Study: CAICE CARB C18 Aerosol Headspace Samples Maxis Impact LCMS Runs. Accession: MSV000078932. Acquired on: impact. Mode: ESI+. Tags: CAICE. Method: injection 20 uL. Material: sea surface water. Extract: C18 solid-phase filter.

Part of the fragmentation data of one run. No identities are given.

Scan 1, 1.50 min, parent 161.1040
45.9353  9; 118.0301  8; 119.0609  8; 120.0653  6; 123.9355  7; 145.0365  8; 145.0763  100; 145.1376  5; 146.0441  5; 146.0844  19; 147.0839  7

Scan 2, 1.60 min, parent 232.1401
68.0045  17; 127.0519  20; 132.9568  29; 142.9533  19; 143.0579  19; 146.0724  67; 147.0781  100; 160.0879  34; 173.0959  20; 185.0955  18; 186.1056  29; 202.1254  25; 214.1338  29; 228.9340  18

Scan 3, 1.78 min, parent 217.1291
56.0608  13; 98.9745  42; 104.0474  10; 131.0610  37; 132.0678  100; 132.9603  23; 133.0767  20; 145.0756  17; 157.0771  19; 171.0958  10; 184.0975  10; 189.9963  10; 197.1144  10; 199.1353  9

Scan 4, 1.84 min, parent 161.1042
62.0624  4; 75.8980  3; 85.9139  3; 97.0943  4; 104.0486  4; 106.9478  3; 115.0419  5; 119.0597  9; 131.0599  38; 132.0678  100; 133.0725  12; 145.0727  5; 146.0850  8; 161.1077  51

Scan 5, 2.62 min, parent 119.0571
68.0231  3; 92.0473  18; 119.0599  100

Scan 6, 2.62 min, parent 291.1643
123.0776  26; 132.1112  16; 133.0737  18; 145.0768  44; 173.1079  14; 183.0984  19; 185.1105  18; 198.1118  16; 203.1181  19; 213.1388  44; 255.1512  100; 256.1510  45; 273.1591  63; 274.1592  19

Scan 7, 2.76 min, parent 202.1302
112.1300  13; 133.0638  13; 134.0735  12; 143.0747  13; 146.0720  48; 147.0789  100; 148.0799  27; 158.0872  19; 159.0824  18; 160.0860  41; 172.0952  13; 173.0987  18; 185.1063  12; 185.1324  12

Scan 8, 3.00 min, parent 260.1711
98.9737  18; 126.0074  5; 132.0681  54; 133.0753  6; 145.0756  18; 158.9967  5; 159.0948  6; 201.1401  5; 215.1549  46; 216.1566  8; 225.1387  7; 242.1672  5; 243.1504  100; 244.1558  13

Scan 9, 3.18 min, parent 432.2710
89.0612  9; 131.0718  8; 133.0858  100; 134.0912  11; 147.0505  8; 159.9253  8; 174.1187  8; 175.1040  9; 177.1120  37; 221.1313  22; 230.0490  12; 357.2052  8; 415.2556  26; 416.2649  14

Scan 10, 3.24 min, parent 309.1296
106.8533  6; 118.1339  7; 184.0809  7; 211.0993  11; 215.0900  7; 221.0843  24; 235.0980  30; 236.1058  100; 236.1372  6; 237.1086  12; 239.1216  6; 291.1306  8; 292.1227  7; 294.1146  10

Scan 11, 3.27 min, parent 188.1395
103.0054  56; 127.9772  58; 132.0769  37; 132.9560  51; 140.9585  38; 142.9463  42; 143.0628  33; 144.0699  35; 147.1084  52; 148.1110  56; 160.1115  100; 161.1119  43

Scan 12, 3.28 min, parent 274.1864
66.9232  5; 114.9524  6; 131.0569  10; 132.0695  20; 145.0798  7; 159.0879  6; 172.0960  6; 229.1148  5; 229.1707  37; 230.1715  14; 239.1615  9; 257.1664  100; 258.1716  16; 259.1701  7

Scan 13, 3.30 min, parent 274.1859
112.9231  11; 131.0588  10; 132.0673  38; 133.0739  12; 145.0766  23; 146.0779  11; 213.0069  10; 229.1708  24; 230.1756  10; 255.9004  10; 257.1674  100; 258.1696  19; 258.2023  15; 274.1871  30

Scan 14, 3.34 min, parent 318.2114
117.0708  11; 132.0709  27; 135.1155  12; 145.0845  12; 146.0819  16; 169.0704  10; 172.1020  12; 203.1061  10; 249.1068  9; 265.1666  17; 275.9502  10; 283.1808  100; 284.1875  24; 300.2080  51

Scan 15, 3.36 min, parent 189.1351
76.0506  2; 95.0458  2; 117.0428  2; 119.0594  6; 120.0001  2; 120.0655  2; 131.0598  14; 132.0313  3; 132.0685  100; 133.0707  11; 145.0762  26; 146.0824  7; 159.0992  2; 172.8379  2

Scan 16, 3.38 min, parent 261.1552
131.0604  9; 132.0683  40; 133.0733  7; 145.0759  21; 146.0837  5; 159.0925  4; 172.0992  6; 173.1081  6; 201.1389  3; 215.1544  55; 216.1573  13; 243.1505  100; 244.1537  16; 245.1575  3

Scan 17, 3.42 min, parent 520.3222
131.0746  17; 133.0859  100; 175.0905  11; 177.1122  72; 178.1120  20; 219.1353  15; 221.1344  32; 223.1581  14; 283.1786  12; 309.1895  22; 309.2197  13; 459.2843  12; 503.3058  31; 504.2986  18

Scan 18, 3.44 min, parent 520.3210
110.0758  11; 132.9766  10; 133.0847  100; 134.0852  12; 177.1110  24; 194.0886  10; 221.1384  16; 256.9607  9; 257.8764  9; 275.9402  9; 286.9317  10; 503.4408  13; 504.3070  9; 504.3872  11

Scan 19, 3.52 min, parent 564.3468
133.0860  100; 134.0922  10; 162.1408  8; 175.1009  8; 177.1114  25; 178.1150  12; 219.1246  8; 221.1355  11; 265.1730  11; 283.1884  7; 353.2183  9; 504.3070  10; 547.3403  18; 548.3271  8

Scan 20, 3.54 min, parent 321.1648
134.0774  8; 176.9589  9; 196.0902  13; 248.1050  31; 263.1270  8; 274.1301  12; 286.1443  8; 288.1628  8; 291.1613  100; 292.1633  25; 293.1770  12; 302.1449  16; 303.1626  26; 321.1691  38

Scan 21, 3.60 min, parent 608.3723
92.9845  7; 117.0901  12; 133.0851  100; 134.0882  8; 177.1142  49; 179.1213  7; 221.1396  40; 221.1664  7; 265.1614  9; 266.1746  7; 309.2027  12; 360.9771  7; 441.2661  7; 591.3556  23

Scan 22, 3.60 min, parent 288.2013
131.0589  12; 132.0685  15; 133.0732  5; 145.0738  9; 159.0946  4; 173.1058  4; 187.1260  5; 243.1849  22; 244.1900  10; 245.1929  4; 270.2047  4; 271.1811  100; 272.1844  17; 273.1811  3

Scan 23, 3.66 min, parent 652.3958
131.0709  12; 133.0855  70; 157.0837  10; 177.1133  31; 178.1179  9; 221.1403  19; 309.1885  9; 441.8010  7; 509.5992  7; 540.0148  8; 622.0294  100; 623.0299  18; 635.3840  21; 636.3849  11

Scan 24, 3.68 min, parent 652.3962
133.0855  76; 134.0903  15; 172.9816  11; 177.1144  52; 186.9986  7; 221.1416  8; 223.1551  10; 393.9721  11; 540.0063  10; 622.0272  100; 623.0264  25; 624.0383  14; 635.3785  14; 636.3852  13

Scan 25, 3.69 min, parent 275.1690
45.0340  9; 131.0608  13; 132.0699  37; 145.0798  36; 150.9561  9; 157.0961  11; 158.0856  10; 215.1599  8; 229.1711  32; 230.1758  20; 257.1666  100; 257.2257  9; 258.1660  24; 259.1723  13

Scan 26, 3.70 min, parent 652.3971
133.0871  18; 177.1056  14; 256.9606  8; 265.1826  8; 331.9677  8; 357.0808  7; 362.9554  7; 394.9621  8; 415.9824  11; 453.0395  8; 477.9748  7; 486.7909  7; 622.0280  100; 623.0310  14

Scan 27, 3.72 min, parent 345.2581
132.0701  6; 133.0767  100; 134.0794  14; 156.1082  9; 162.1358  7; 163.0816  7; 165.8076  6; 196.1708  21; 197.1776  11; 198.9643  7; 213.1980  10; 232.1680  6; 284.2133  7; 327.2061  6

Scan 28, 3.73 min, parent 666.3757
128.9487  16; 179.1319  15; 235.1167  13; 270.9945  13; 301.0016  18; 311.2161  15; 337.0998  13; 350.8780  14; 418.9405  14; 457.8011  14; 460.8782  15; 487.2432  14; 622.0244  100; 623.0342  17

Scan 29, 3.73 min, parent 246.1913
45.0673  8; 97.8797  6; 107.0795  8; 114.1203  9; 133.0769  100; 148.0191  7; 169.0807  10; 201.1384  8

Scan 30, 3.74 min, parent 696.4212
133.0862  100; 175.0948  18; 177.1121  72; 221.1338  18; 267.1877  8; 309.1912  14; 415.2667  8; 434.0153  7; 478.8085  9; 485.3003  8; 591.3675  12; 679.4169  10; 680.4138  11; 681.3971  9

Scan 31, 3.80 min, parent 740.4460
131.0712  12; 133.0849  100; 134.0884  15; 152.9662  11; 175.0941  19; 177.0831  10; 177.1127  40; 221.1342  24; 226.9527  11; 265.1600  13; 309.1957  18; 703.9532  11; 723.4303  41; 740.4531  41

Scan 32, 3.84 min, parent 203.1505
77.9755  4; 96.9455  3; 119.0610  11; 120.0654  5; 131.0626  15; 132.0676  97; 133.0739  14; 145.0766  17; 146.0814  9; 159.0878  4; 160.1164  4; 173.1072  6; 180.1874  4; 203.1544  100

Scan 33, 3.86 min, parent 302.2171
131.0604  4; 132.0681  11; 133.0726  3; 145.0764  9; 146.0804  2; 171.0881  2; 215.1558  2; 257.2020  29; 258.2064  5; 284.2090  2; 285.1971  100; 286.2007  24; 287.2064  4

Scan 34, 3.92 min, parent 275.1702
119.0869  7; 132.0680  25; 133.0722  14; 145.0730  12; 146.0803  14; 147.0867  9; 171.0939  7; 201.1369  8; 215.0919  7; 215.1536  34; 216.1541  13; 243.1497  100; 243.1857  16; 244.1555  13

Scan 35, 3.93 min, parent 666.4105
68.0734  12; 78.9037  10; 103.0739  15; 131.0707  11; 133.0856  14; 135.0837  10; 147.1026  14; 161.1195  12; 236.1573  10; 309.9966  12; 540.0054  15; 622.0284  100; 649.3951  10; 652.8773  10

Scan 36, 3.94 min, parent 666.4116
103.0732  10; 104.0779  9; 117.0901  16; 133.0829  15; 147.1040  22; 177.1143  14; 222.9740  9; 329.2452  10; 344.9841  9; 420.9657  11; 480.9952  10; 534.3624  11; 622.0254  100; 623.0308  32

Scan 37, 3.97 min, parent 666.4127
146.9589  11; 282.1720  12; 289.8970  11; 355.2310  12; 424.7975  12; 539.6896  12; 540.0095  19; 549.7841  11; 551.7629  11; 558.0018  14; 558.0368  12; 564.2058  12; 622.0326  100; 623.0231  41

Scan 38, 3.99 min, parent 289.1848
114.0906  6; 131.0607  11; 132.0693  24; 133.0734  10; 145.0775  16; 171.0933  6; 171.1115  6; 173.1047  6; 235.0912  8; 243.1875  34; 244.1857  11; 248.0973  12; 271.1802  100; 272.1856  19

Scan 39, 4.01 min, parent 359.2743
97.1022  10; 133.0764  100; 134.0818  16; 135.0023  9; 137.1038  8; 205.1888  8; 210.1866  30; 211.1980  12; 227.2102  20; 228.2698  13; 231.9318  10; 257.9691  8; 262.1057  7; 289.1526  8

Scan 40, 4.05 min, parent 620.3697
290.9207  8; 333.9477  10; 351.9572  9; 393.9718  21; 413.9757  20; 415.9724  12; 416.9565  8; 455.9878  20; 475.9901  23; 476.9935  11; 477.9885  31; 540.0042  100; 541.0074  18; 558.0164  26

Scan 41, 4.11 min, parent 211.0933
95.0012  31; 105.0295  67; 149.0599  62; 167.0574  88; 168.0687  70; 170.0674  78; 184.0886  100; 185.0946  66; 195.0812  69; 196.0829  56

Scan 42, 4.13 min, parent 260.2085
96.1073  14; 98.0549  9; 98.9695  25; 127.0722  11; 128.1438  25; 132.0678  14; 133.0763  100; 134.0820  10; 134.1096  11; 139.0773  11; 150.1144  10; 177.0143  14; 207.0273  12; 213.0127  10

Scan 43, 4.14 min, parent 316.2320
131.0599  5; 132.0660  12; 133.0717  3; 145.0760  5; 146.0851  3; 187.1254  2; 271.2169  27; 272.2213  5; 298.2263  6; 299.2129  100; 300.2164  18

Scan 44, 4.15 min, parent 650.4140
131.0710  9; 316.9642  8; 317.2971  8; 332.9543  8; 337.9813  7; 373.0801  7; 395.0179  9; 426.9562  10; 478.0099  7; 492.9091  8; 540.0106  18; 547.7576  9; 622.0274  100; 623.0279  15

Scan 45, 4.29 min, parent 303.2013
133.0867  15; 140.9585  13; 145.0761  33; 146.0947  13; 173.1150  15; 187.1195  12; 213.0475  13; 249.1321  12; 257.2018  42; 269.7389  12; 285.1967  100; 286.2009  21; 287.2034  13; 301.2191  15

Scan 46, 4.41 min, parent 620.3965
289.9484  17; 331.9497  17; 351.9662  11; 352.9361  9; 393.9707  37; 395.9754  11; 413.9777  33; 415.9651  15; 455.9893  19; 457.9757  13; 475.9883  48; 477.9892  49; 540.0065  100; 558.0159  43

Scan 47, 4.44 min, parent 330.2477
104.9929  21; 128.9464  15; 132.0685  15; 145.0780  17; 149.0587  20; 149.0831  12; 183.1195  14; 223.9758  13; 239.1924  12; 275.1514  12; 285.2341  19; 285.2783  14; 313.2273  100; 314.2319  55

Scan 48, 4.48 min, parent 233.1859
107.0898  11; 121.0960  9; 131.0886  17; 137.1363  10; 144.0063  9; 146.1115  10; 163.1172  10; 175.1133  12; 189.1668  10; 202.1383  9; 203.1476  16; 217.1597  100; 217.1937  13; 218.1607  18

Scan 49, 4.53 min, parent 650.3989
104.0739  10; 265.1667  18; 270.0036  10; 338.9608  10; 344.9769  10; 372.8688  12; 397.9201  10; 476.0040  15; 477.9849  11; 478.8217  10; 494.0089  11; 539.9988  19; 622.0272  100; 624.0306  13

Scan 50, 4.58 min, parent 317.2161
132.0691  12; 133.0729  7; 145.0741  29; 146.0768  13; 149.0590  9; 159.0947  10; 172.1040  7; 187.1203  8; 188.1534  7; 201.1328  7; 271.2195  35; 272.2277  15; 299.2126  100; 300.2139  15

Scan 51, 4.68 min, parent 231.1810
56.9863  6; 57.9300  13; 71.9266  7; 121.8457  6; 131.0568  26; 131.9513  6; 132.0680  100; 132.9574  6; 133.0729  33; 145.0751  45; 146.0798  15; 157.0887  6; 202.1334  6; 224.7920  6

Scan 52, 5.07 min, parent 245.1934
78.9992  36; 102.9753  35; 116.9891  32; 124.1195  33; 131.0570  32; 132.0677  100; 132.1205  32; 132.9057  39; 145.0780  41; 151.1053  32; 159.0740  33; 167.9167  38; 176.1293  36; 229.1361  35

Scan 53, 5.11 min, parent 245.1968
48.9502  21; 69.0265  24; 83.8674  18; 86.9605  18; 98.9788  20; 119.0613  20; 132.0700  100; 133.0703  22; 133.0892  29; 145.0794  24; 146.0831  34; 151.1029  18; 159.0866  20; 210.9400  18

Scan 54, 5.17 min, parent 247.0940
119.0614  66; 120.0460  33; 129.0473  100; 130.0393  29; 131.0462  37; 132.0640  32; 146.0781  27; 156.0501  31; 163.7963  24; 185.0841  25; 186.9310  25; 220.0945  27; 220.1152  37; 245.2107  71

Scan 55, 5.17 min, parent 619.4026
287.9572  13; 330.9520  13; 331.9560  21; 371.9751  10; 393.9707  23; 413.9725  21; 415.9743  32; 435.9914  12; 455.9838  14; 457.9834  19; 475.9925  22; 477.9898  20; 540.0073  100; 558.0141  24

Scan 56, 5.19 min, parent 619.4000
246.9193  12; 290.9353  17; 331.9581  28; 351.9583  11; 353.9562  12; 393.9711  24; 415.9726  15; 455.9878  20; 457.9792  16; 475.9950  31; 477.9920  35; 540.0054  100; 541.0138  18; 558.0172  45

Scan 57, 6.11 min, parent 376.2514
99.0440  29; 155.0715  33; 191.1275  26; 195.0791  29; 209.1275  54; 218.1266  49; 219.1159  29; 264.1865  27; 292.2013  84; 293.1898  80; 294.1823  33; 295.1859  32; 302.1894  100; 343.2322  29

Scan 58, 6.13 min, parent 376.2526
125.0726  30; 133.1074  27; 191.1162  32; 208.1482  39; 209.1295  95; 210.1293  30; 218.1320  75; 275.1703  30; 275.1925  25; 292.2024  71; 293.2050  38; 294.1895  32; 302.1857  100; 303.1917  40

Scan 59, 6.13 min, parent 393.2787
209.1274  4; 275.1729  2; 292.2022  10; 293.1889  13; 302.1876  12; 303.1872  2; 376.2609  100; 377.2641  24; 378.2646  3

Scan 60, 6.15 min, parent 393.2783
209.1305  4; 211.1383  3; 219.1064  4; 248.9158  3; 292.2020  9; 293.1885  14; 302.1868  22; 303.1857  4; 308.1372  3; 358.2553  9; 359.2456  5; 376.2610  100; 377.2631  23; 378.2608  4
